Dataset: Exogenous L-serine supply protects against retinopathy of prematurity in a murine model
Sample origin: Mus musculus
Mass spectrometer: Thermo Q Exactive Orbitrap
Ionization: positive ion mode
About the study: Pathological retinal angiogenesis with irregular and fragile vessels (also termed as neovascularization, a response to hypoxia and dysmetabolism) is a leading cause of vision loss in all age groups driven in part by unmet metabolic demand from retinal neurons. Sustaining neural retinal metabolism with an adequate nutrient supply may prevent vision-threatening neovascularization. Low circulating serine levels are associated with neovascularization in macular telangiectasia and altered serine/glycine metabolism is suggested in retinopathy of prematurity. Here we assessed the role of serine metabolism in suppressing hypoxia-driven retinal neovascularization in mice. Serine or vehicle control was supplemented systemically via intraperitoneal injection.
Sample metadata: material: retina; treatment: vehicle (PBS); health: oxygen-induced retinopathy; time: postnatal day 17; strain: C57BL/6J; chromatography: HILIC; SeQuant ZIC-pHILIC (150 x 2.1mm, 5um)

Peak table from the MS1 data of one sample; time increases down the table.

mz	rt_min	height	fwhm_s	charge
272.0952	6.02	6.0e4	11	-
73.0285	6.02	5.7e4	12	-
135.0262	6.02	4.9e4	14	-
371.0802	6.02	4.8e4	23	-
170.0958	6.02	4.3e4	54	-
140.0294	6.02	3.9e4	20	-
436.1682	6.02	3.8e4	11	-
905.6575	6.02	3.6e4	22	-
69.8797	6.02	3.6e4	18	-
71.0129	6.02	3.5e4	9	-
115.5161	6.02	3.4e4	23	-
784.5835	6.02	3.1e4	15	-
93.1513	6.02	3.0e4	12	-
88.4409	6.02	2.3e4	27	-
84.3731	6.02	2.2e4	23	-
86.8223	6.02	2.2e4	17	-
388.1270	6.04	2.1e5	21	-
330.0246	6.04	1.4e5	25	-
109.0510	6.04	1.0e5	19	-
269.3126	6.04	9.7e4	20	-
72.0813	6.04	7.1e4	110	-
78.3437	6.04	6.8e4	12	-
370.1164	6.04	6.7e4	20	-
285.2396	6.04	5.0e4	20	-
482.1496	6.04	4.7e4	23	-
78.3130	6.04	4.2e4	21	-
294.0990	6.04	4.0e4	11	-
683.2198	6.04	3.5e4	11	-
69.8553	6.04	3.4e4	9	-
826.6823	6.04	3.3e4	7	-
187.1255	6.04	3.2e4	15	-
91.6864	6.04	3.0e4	23	-
194.8855	6.04	2.8e4	26	-
136.4988	6.04	2.4e4	19	-
68.3859	6.04	2.3e4	12	-
82.7468	6.04	2.3e4	14	-
266.9000	6.06	1.1e5	19	-
160.0613	6.06	9.6e4	15	-
332.0228	6.06	9.3e4	11	-
94.0403	6.06	6.2e4	10	-
221.7865	6.06	5.9e4	11	-
78.3435	6.06	5.3e4	24	-
135.0531	6.06	5.1e4	16	-
353.7750	6.06	4.5e4	21	-
133.0487	6.06	3.4e4	17	-
86.1592	6.06	3.2e4	16	-
87.0449	6.06	3.2e4	19	-
192.8873	6.06	2.9e4	33	-
226.4143	6.06	2.9e4	23	-
87.7181	6.06	2.7e4	16	-
78.3445	6.08	5.7e4	20	-
137.0454	6.08	5.2e4	14	-
574.0894	6.08	4.7e4	11	-
69.8811	6.08	4.5e4	17	-
78.3454	6.08	4.3e4	18	-
683.2061	6.08	3.6e4	7	-
267.7853	6.08	3.5e4	6	-
100.6291	6.08	3.4e4	12	-
69.8550	6.08	3.4e4	12	-
86.0063	6.08	3.0e4	34	-
82.5406	6.08	2.9e4	10	-
115.4621	6.08	2.7e4	21	-
87.2684	6.08	2.6e4	22	-
121.7364	6.08	2.6e4	21	-
100.6294	6.08	2.5e4	11	-
85.9394	6.08	2.3e4	12	-
290.0847	6.10	1.0e5	16	-
84.5394	6.10	7.8e4	7	-
88.4427	6.10	6.8e4	16	-
164.0554	6.10	6.7e4	12	-
100.6281	6.10	5.1e4	22	-
462.0723	6.10	5.0e4	20	-
133.9726	6.10	5.0e4	15	-
157.2316	6.10	4.8e4	12	-
628.9353	6.10	3.9e4	15	-
489.1637	6.10	3.9e4	9	-
267.7946	6.10	3.8e4	21	-
67.1506	6.10	3.8e4	21	-
187.1191	6.10	3.6e4	21	-
182.1897	6.10	3.5e4	16	-
115.5181	6.10	3.2e4	7	-
89.7862	6.10	2.9e4	19	-
78.3752	6.10	2.8e4	16	-
69.9067	6.10	2.7e4	20	-
69.0337	6.10	2.4e4	16	-
93.8971	6.10	2.3e4	11	-
435.1645	6.12	1.6e5	23	-
372.0766	6.12	1.5e5	25	-
187.0959	6.12	1.0e5	16	-
269.3145	6.12	9.5e4	20	-
84.5405	6.12	7.1e4	10	-
247.1664	6.12	6.3e4	12	-
279.5236	6.12	4.5e4	22	-
69.8813	6.12	3.8e4	20	-
88.4442	6.12	3.6e4	10	-
252.1082	6.12	3.6e4	9	-
238.0984	6.12	3.0e4	20	-
91.2054	6.12	2.8e4	12	-
85.7209	6.12	2.7e4	14	-
175.0531	6.12	2.2e4	17	-
